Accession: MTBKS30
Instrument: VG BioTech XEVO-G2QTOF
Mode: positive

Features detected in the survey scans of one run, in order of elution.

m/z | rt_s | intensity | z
154.989 | 529 | 1.1e2 | -
251.141 | 529 | 2.9e2 | -
188.957 | 529 | 1.8e2 | -
227.206 | 529 | 1.7e2 | -
158.960 | 530 | 3.1e2 | -
176.096 | 530 | 1.9e2 | -
251.132 | 530 | 1.8e2 | -
156.993 | 530 | 1.4e2 | -
251.197 | 530 | 1.1e2 | -
223.987 | 530 | 1.8e2 | -
190.958 | 530 | 1.4e2 | -
279.234 | 530 | 2.8e2 | -
141.985 | 530 | 1.2e2 | -
158.958 | 530 | 2.2e2 | -
139.991 | 531 | 3.3e2 | -
182.986 | 531 | 1.1e2 | -
112.518 | 531 | 2.3e2 | -
355.097 | 531 | 1.9e2 | -
186.979 | 531 | 2.3e2 | -
158.961 | 533 | 2.6e2 | -
147.074 | 533 | 1.8e2 | -
128.106 | 533 | 1.7e2 | -
223.991 | 533 | 1.4e2 | -
91.005 | 533 | 1.3e2 | -
251.137 | 533 | 2.6e2 | -
102.032 | 533 | 1.4e2 | -
148.062 | 533 | 1.2e2 | -
190.954 | 534 | 2.0e2 | -
190.961 | 534 | 2.1e2 | -
148.058 | 534 | 1.9e2 | -
102.128 | 534 | 1.1e2 | -
102.035 | 534 | 1.4e2 | -
149.929 | 534 | 1.4e2 | -
527.192 | 534 | 1.3e2 | -
140.995 | 535 | 1.9e2 | -
131.536 | 535 | 1.2e2 | -
176.091 | 535 | 1.8e2 | -
156.986 | 535 | 1.6e2 | -
353.212 | 535 | 1.3e2 | -
251.146 | 535 | 1.4e2 | -
158.965 | 536 | 1.6e2 | -
112.520 | 536 | 1.5e2 | -
110.019 | 536 | 2.6e2 | -
281.244 | 536 | 2.0e2 | -
279.238 | 536 | 1.4e2 | -
281.253 | 536 | 1.2e2 | -
186.952 | 536 | 1.1e2 | -
128.952 | 536 | 1.1e2 | -
90.509 | 536 | 3.3e2 | -
224.166 | 536 | 3.1e2 | -
148.060 | 536 | 2.2e2 | -
511.189 | 537 | 1.2e2 | -
163.038 | 537 | 3.6e2 | -
251.138 | 537 | 2.6e2 | -
355.106 | 537 | 2.0e2 | -
355.099 | 537 | 1.5e2 | -
156.992 | 537 | 1.4e2 | -
143.128 | 537 | 1.2e2 | -
111.524 | 537 | 3.0e2 | -
297.247 | 537 | 2.0e2 | -
147.933 | 537 | 1.5e2 | -
648.205 | 537 | 1.8e2 | -
110.022 | 537 | 1.5e2 | -
102.033 | 537 | 1.4e2 | -
527.191 | 538 | 2.1e2 | -
188.954 | 538 | 1.7e2 | -
223.985 | 538 | 1.5e2 | -
297.241 | 538 | 1.8e2 | -
131.534 | 539 | 2.2e2 | -
279.230 | 539 | 1.7e2 | -
91.505 | 539 | 2.3e2 | -
158.960 | 539 | 2.9e2 | -
224.161 | 540 | 2.0e2 | -
160.097 | 540 | 1.8e2 | -
147.929 | 540 | 2.1e2 | -
113.015 | 540 | 2.5e2 | -
648.204 | 540 | 1.8e2 | -
284.910 | 540 | 1.2e2 | -
251.143 | 541 | 2.2e2 | -
176.091 | 541 | 1.9e2 | -
527.189 | 541 | 1.2e2 | -
195.990 | 541 | 1.2e2 | -
279.236 | 541 | 2.9e2 | -
128.107 | 541 | 2.1e2 | -
186.981 | 542 | 2.5e2 | -
169.978 | 542 | 1.2e2 | -
112.516 | 542 | 2.6e2 | -
456.678 | 542 | 2.4e2 | -
251.136 | 544 | 2.4e2 | -
176.093 | 544 | 1.7e2 | -
355.097 | 544 | 1.5e2 | -
223.985 | 544 | 1.5e2 | -
156.988 | 544 | 1.5e2 | -
158.957 | 544 | 1.3e2 | -
94.045 | 544 | 1.6e2 | -
449.108 | 544 | 3.1e2 | -
110.020 | 544 | 2.6e2 | -
223.993 | 544 | 1.2e2 | -
284.326 | 545 | 1.4e2 | -
297.247 | 545 | 1.6e2 | -
